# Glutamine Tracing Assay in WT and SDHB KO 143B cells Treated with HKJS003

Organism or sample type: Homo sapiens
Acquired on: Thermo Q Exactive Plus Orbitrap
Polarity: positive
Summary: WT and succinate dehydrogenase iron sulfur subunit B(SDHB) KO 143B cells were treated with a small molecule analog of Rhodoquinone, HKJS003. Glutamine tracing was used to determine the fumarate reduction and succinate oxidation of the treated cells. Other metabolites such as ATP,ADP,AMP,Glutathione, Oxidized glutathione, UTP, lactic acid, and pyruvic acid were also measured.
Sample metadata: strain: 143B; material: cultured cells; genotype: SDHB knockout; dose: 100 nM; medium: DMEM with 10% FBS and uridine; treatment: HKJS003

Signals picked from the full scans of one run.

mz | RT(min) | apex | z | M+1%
340.047 | 7.71 | 1.4e6 | - | -
444.057 | 7.71 | 1.2e6 | - | -
497.060 | 7.71 | 1.1e6 | - | -
501.054 | 7.71 | 9.6e5 | - | -
86.097 | 7.71 | 7.7e5 | - | -
177.044 | 7.71 | 7.4e5 | - | -
179.041 | 7.71 | 7.3e5 | - | -
717.061 | 7.73 | 1.5e6 | - | -
448.051 | 7.73 | 9.7e5 | - | -
336.053 | 7.73 | 8.2e5 | - | -
285.047 | 7.73 | 6.8e5 | - | -
282.118 | 7.75 | 1.5e6 | 1 | 12
146.165 | 7.78 | 8.4e5 | 1 | 18
289.157 | 7.80 | 1.8e6 | - | -
164.029 | 7.80 | 1.4e6 | - | -
132.066 | 7.80 | 7.0e5 | - | -
212.095 | 7.83 | 1.9e7 | 1 | 10
102.055 | 7.83 | 1.9e7 | 1 | 4
121.069 | 7.83 | 3.8e6 | 1 | 15
110.072 | 7.83 | 1.6e6 | - | -
120.066 | 7.85 | 8.9e7 | 1 | 4
113.108 | 7.85 | 3.7e6 | - | -
234.077 | 7.85 | 3.2e6 | 1 | 9
139.123 | 7.85 | 2.9e6 | - | -
170.092 | 7.85 | 1.9e6 | 1 | 10
72.081 | 7.85 | 1.7e6 | - | -
251.124 | 7.85 | 1.6e6 | 1 | 10
391.102 | 7.85 | 1.5e6 | 1 | 13
203.053 | 7.85 | 1.3e6 | - | -
194.102 | 7.85 | 8.3e5 | - | -
97.076 | 7.85 | 6.6e5 | - | -
74.061 | 7.87 | 1.5e7 | 1 | 4
335.095 | 7.87 | 1.3e6 | 1 | 10
258.133 | 7.90 | 1.0e6 | - | -
86.097 | 7.90 | 8.3e5 | - | -
110.072 | 7.92 | 5.1e6 | - | -
280.092 | 7.94 | 2.9e7 | 1 | 10
296.066 | 7.94 | 4.3e6 | 1 | 8
114.092 | 7.94 | 9.2e5 | - | -
221.019 | 7.94 | 7.1e5 | - | -
132.066 | 7.97 | 5.7e6 | 1 | 7
336.087 | 7.97 | 1.5e6 | - | -
397.646 | 7.97 | 1.1e6 | 2 | 51
269.095 | 7.97 | 9.0e5 | - | -
125.000 | 7.97 | 7.7e5 | - | -
86.061 | 7.97 | 6.8e5 | - | -
537.195 | 7.99 | 1.2e7 | 1 | 21
526.198 | 7.99 | 5.2e6 | 2 | 40
133.074 | 7.99 | 4.5e6 | - | -
90.055 | 8.01 | 9.4e6 | - | -
362.084 | 8.01 | 2.2e6 | - | -
553.169 | 8.01 | 8.9e5 | 1 | 28
665.746 | 8.01 | 8.2e5 | - | -
258.080 | 8.01 | 6.8e5 | - | -
132.077 | 8.04 | 4.3e8 | 1 | 0
133.080 | 8.04 | 2.0e7 | 1 | 2
258.124 | 8.04 | 4.0e6 | - | -
258.099 | 8.04 | 3.2e6 | - | -
284.106 | 8.04 | 2.8e6 | 1 | 10
184.073 | 8.04 | 2.5e6 | - | -
654.749 | 8.04 | 1.6e6 | 2 | 68
258.092 | 8.04 | 1.4e6 | - | -
133.074 | 8.06 | 5.4e6 | 1 | 4
389.179 | 8.06 | 4.8e6 | 1 | 16
794.297 | 8.06 | 2.8e6 | 1 | 31
114.066 | 8.06 | 2.7e6 | - | -
527.199 | 8.06 | 1.3e6 | - | -
136.077 | 8.06 | 8.8e5 | - | -
515.213 | 8.09 | 3.8e7 | 1 | 19
90.055 | 8.09 | 1.2e7 | 1 | 4
132.072 | 8.09 | 2.8e6 | - | -
262.103 | 8.09 | 2.0e6 | 2 | 25
259.107 | 8.09 | 2.0e6 | - | -
132.084 | 8.09 | 1.4e6 | - | -
772.316 | 8.09 | 1.1e6 | - | -
261.604 | 8.09 | 7.1e5 | - | -
132.091 | 8.09 | 6.5e5 | - | -
258.110 | 8.11 | 5.6e8 | 1 | 9
104.107 | 8.11 | 1.0e7 | 1 | 7
132.081 | 8.11 | 2.5e6 | - | -
91.052 | 8.11 | 2.0e6 | - | -
130.050 | 8.11 | 1.7e6 | - | -
446.159 | 8.11 | 1.7e6 | 1 | 25
125.000 | 8.11 | 1.1e6 | - | -
283.110 | 8.11 | 8.6e5 | - | -
230.186 | 8.11 | 7.3e5 | - | -
132.061 | 8.11 | 7.0e5 | - | -
523.199 | 8.11 | 6.8e5 | - | -
136.064 | 8.13 | 8.3e7 | - | -
89.055 | 8.13 | 2.1e7 | - | -
129.066 | 8.13 | 3.1e6 | - | -
90.092 | 8.13 | 7.9e5 | - | -
405.209 | 8.13 | 7.7e5 | - | -
74.097 | 8.16 | 2.3e7 | - | -
86.097 | 8.16 | 9.8e5 | - | -
138.068 | 8.16 | 6.8e5 | - | -
88.076 | 8.18 | 3.2e6 | - | -
316.140 | 8.18 | 3.0e6 | - | -
135.067 | 8.20 | 2.6e6 | - | -
136.076 | 8.20 | 2.1e6 | - | -
